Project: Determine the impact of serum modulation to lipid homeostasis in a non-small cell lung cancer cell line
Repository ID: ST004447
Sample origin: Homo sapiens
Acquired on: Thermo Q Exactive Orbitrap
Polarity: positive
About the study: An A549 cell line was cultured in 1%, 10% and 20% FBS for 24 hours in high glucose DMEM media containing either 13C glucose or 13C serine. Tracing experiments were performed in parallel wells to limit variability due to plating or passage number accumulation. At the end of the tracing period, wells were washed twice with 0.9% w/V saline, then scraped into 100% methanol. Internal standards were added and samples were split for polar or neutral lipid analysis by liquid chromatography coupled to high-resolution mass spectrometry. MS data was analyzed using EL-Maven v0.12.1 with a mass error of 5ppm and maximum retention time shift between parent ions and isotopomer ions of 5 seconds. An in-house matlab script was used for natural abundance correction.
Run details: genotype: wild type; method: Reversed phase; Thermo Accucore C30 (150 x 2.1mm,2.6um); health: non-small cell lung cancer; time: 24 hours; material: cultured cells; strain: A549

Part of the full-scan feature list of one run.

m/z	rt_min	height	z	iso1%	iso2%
574.558	24.49	1.3e5	-	-	-
511.490	24.49	1.1e5	-	-	-
760.463	24.49	1.1e5	-	-	-
582.563	24.49	1.1e5	-	-	-
881.758	24.49	1.1e6	1	62	36
1009.879	24.49	8.3e5	1	61	56
1007.872	24.49	8.2e5	-	-	-
940.862	24.49	7.0e5	-	-	-
571.303	24.49	6.2e5	-	-	-
900.740	24.49	6.2e5	1	62	43
551.270	24.49	5.2e5	-	-	-
896.806	24.49	5.0e5	1	46	51
906.759	24.49	3.0e5	-	-	-
947.885	24.49	3.0e5	1	46	57
373.098	24.49	2.1e5	-	-	-
590.228	24.49	1.3e5	-	-	-
443.340	24.49	1.2e5	-	-	-
541.291	24.49	1.2e5	-	-	-
950.753	24.49	1.1e5	-	-	-
934.846	24.50	9.9e5	-	-	-
892.792	24.50	8.9e5	1	56	85
941.865	24.50	8.5e5	1	58	72
888.780	24.50	8.3e5	1	69	106
622.306	24.50	7.4e5	-	-	-
1004.862	24.50	3.5e5	-	-	-
818.428	24.50	2.5e5	-	-	-
897.728	24.50	2.3e5	1	70	49
675.507	24.50	2.0e5	-	-	-
942.808	24.50	1.3e5	-	-	-
973.902	24.50	1.2e5	-	-	-
901.883	24.51	5.9e5	1	49	46
1350.370	24.51	2.5e5	2	110	-
344.225	24.51	1.4e5	-	-	-
550.629	24.51	1.4e5	-	-	-
483.459	24.51	1.2e5	-	-	-
360.362	24.51	1.2e5	-	-	-
694.327	24.51	1.1e5	-	-	-
1351.371	24.52	6.5e5	2	106	-
577.517	24.52	4.9e5	1	43	-
586.548	24.52	4.0e5	1	52	-
